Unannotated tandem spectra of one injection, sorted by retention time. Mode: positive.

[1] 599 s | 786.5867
above 30% of base peak: 786.5838
5-30%: 784.5585 / 674.4643 / 672.4263
below 5%: 672.4560 / 675.4721 / 560.3181 / 409.2432 / 163.1406 / 166.0922 / 338.8188 / 433.3123 / 673.4468 / 782.8506 / 135.0783 / 562.3279 / 599.4942 / 449.3665 / 263.1283 / 608.9428 / 629.4765 / 563.2204 / 429.3517 / 395.3440 / 545.3387 / 678.4770 / 544.3372 / 618.3950

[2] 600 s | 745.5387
above 30% of base peak: 433.3076 / 745.5392 / 335.2142
5-30%: 741.5234 / 336.2297 / 195.0016 / 432.2816 / 727.5270 / 153.0854 / 434.3148 / 585.4670 / 164.1454 / 742.5591 / 412.1223 / 742.5193 / 360.2289 / 527.3933 / 301.2456 / 512.3318 / 698.4374 / 433.2330 / 197.1292 / 690.5804 / 304.1996 / 173.1142 / 279.2292 / 135.1228 / 281.0544

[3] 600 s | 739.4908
above 30% of base peak: 739.4943
5-30%: 599.5065
below 5%: 391.2557 / 737.4838 / 190.1630 / 115.9595 / 123.1159 / 176.9949 / 522.3621 / 501.4061 / 378.3189 / 659.5070 / 433.2247 / 141.0149 / 279.1278 / 185.1324 / 384.2612 / 213.0155 / 393.2562 / 395.3683 / 442.2707 / 376.3085 / 737.6058 / 344.9724 / 680.4605 / 509.2828 / 522.3972 / 273.1349

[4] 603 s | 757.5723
above 30% of base peak: 645.4336 / 515.3781 / 403.2715 / 431.2443 / 168.0448 / 646.4155 / 691.4700 / 181.0751 / 217.2041 / 331.1823
5-30%: 425.2219 / 321.1631 / 477.2673 / 161.1260 / 548.2620 / 677.4640 / 320.1023 / 646.4645 / 296.2575 / 293.2370 / 432.2366 / 611.3117 / 717.5723 / 755.4205 / 317.0937 / 385.2429 / 647.4261 / 246.1504

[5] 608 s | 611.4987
above 30% of base peak: 333.2036
5-30%: 334.2031 / 333.1532 / 331.2224 / 221.1169
below 5%: 347.1666 / 205.1074 / 215.1182 / 335.1961 / 275.1401 / 213.1214 / 169.1369 / 195.0657 / 609.4669 / 207.1689 / 413.2963 / 253.0905 / 155.0110 / 325.0872 / 596.5804 / 343.1682 / 430.1380 / 335.2200 / 439.4438 / 570.4026 / 571.3971 / 279.1779 / 469.3721

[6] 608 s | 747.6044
above 30% of base peak: 747.6053
5-30%: 745.5699
below 5%: 745.6176 / 195.0536 / 744.5211 / 136.0839 / 107.0444 / 206.1328 / 433.3074 / 135.1093 / 459.2073 / 340.2928 / 519.3172 / 603.4742 / 122.1028 / 211.1478 / 195.0012 / 183.0341 / 95.0807 / 352.1439 / 544.3743 / 95.0415 / 643.7506 / 745.1789 / 162.1310 / 377.3127 / 299.2594 / 223.0021

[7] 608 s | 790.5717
above 30% of base peak: 790.5787
5-30%: 433.3067 / 786.5352 / 286.0812 / 678.4776 / 787.5550 / 381.2642 / 346.6904 / 678.4001 / 526.2401 / 787.0790 / 263.0967 / 151.1338 / 292.1152 / 708.3080 / 315.2076 / 679.4803 / 184.0671 / 449.4028 / 548.3889 / 173.0982 / 734.5389 / 757.5558 / 504.4312 / 217.1924 / 512.2362 / 381.2216 / 279.0925

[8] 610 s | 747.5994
above 30% of base peak: 747.6008
5-30%: 745.5870 / 195.0089 / 308.1817 / 267.1397 / 255.2099 / 379.3524 / 666.9376 / 97.0994 / 487.0066 / 361.3044 / 367.2186 / 745.5073 / 147.0801 / 380.3539 / 441.2177 / 185.0983 / 435.3523 / 703.7119 / 681.4519 / 423.3224 / 191.1787 / 277.3347 / 377.3369
below 5%: 573.4598 / 262.1348 / 144.0844 / 398.2155

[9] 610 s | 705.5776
above 30% of base peak: 705.5878 / 286.1278 / 703.5051
5-30%: 639.5000 / 350.1514 / 434.2906 / 263.1262 / 281.1442 / 190.1125 / 411.3575 / 306.1677 / 408.3006 / 645.5064 / 413.3377 / 542.5436 / 339.3475 / 322.1964 / 351.1764 / 304.1494 / 287.1424 / 279.1570 / 308.9033 / 319.0064 / 678.5585 / 169.1512 / 280.0987 / 533.3691 / 227.0892

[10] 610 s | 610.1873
above 30% of base peak: 355.0759 / 333.2062 / 239.0965 / 285.0121 / 147.0639 / 299.0635 / 357.0670 / 334.2171 / 267.0034
5-30%: 356.0812 / 221.0813 / 240.0976 / 282.0490 / 400.9750 / 167.0574 / 283.0509 / 225.0450 / 281.0500 / 492.1047 / 335.2212 / 299.0137 / 149.0472 / 607.2751 / 401.9895 / 286.0077 / 326.9669 / 273.1534 / 199.0412

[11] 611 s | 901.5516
above 30% of base peak: 901.5521 / 591.2502 / 547.2345 / 99.0806
5-30%: 589.2545 / 867.5483 / 609.2508 / 577.4734 / 461.1594 / 899.6700 / 842.5215 / 870.5434 / 487.2417 / 549.2539 / 593.2796 / 506.2556 / 612.9224 / 609.1273 / 841.5324 / 594.2961 / 236.1279 / 868.5894 / 606.2170 / 487.1953 / 537.2629 / 871.4709 / 814.5258 / 625.2298

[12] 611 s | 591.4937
above 30% of base peak: 591.4929
5-30%: 335.2483 / 336.2753 / 589.3853 / 589.4727 / 325.1932 / 133.0895 / 166.0851 / 151.1053 / 337.2325 / 126.0864 / 333.2270 / 324.3679 / 355.0648 / 152.1018 / 459.9597 / 272.0751 / 446.2432 / 210.1024 / 305.1725 / 195.0584 / 510.7903 / 531.3408 / 589.5266 / 588.5467 / 205.0521 / 340.2166 / 547.4321

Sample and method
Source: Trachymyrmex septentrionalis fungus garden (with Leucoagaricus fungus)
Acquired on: maXis
Study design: Fungus gardens of the ant Trachymyrmex septentrionalis were collected from colonies at several sites and extracted with dichloromethane-methanol. The study is a survey of fungus garden chemistry by LC-MS/MS, with solvent blanks and standard mixes as controls.
This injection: latitude and longitude as deposited: 34.58 N, 78.45 W; health: healthy; method: UPLC C18 reversed phase, maXis Q-TOF, ESI positive; setting: North Carolina (colony collection site); extract: dichloromethane-methanol 2:1; material: fungus garden
Project: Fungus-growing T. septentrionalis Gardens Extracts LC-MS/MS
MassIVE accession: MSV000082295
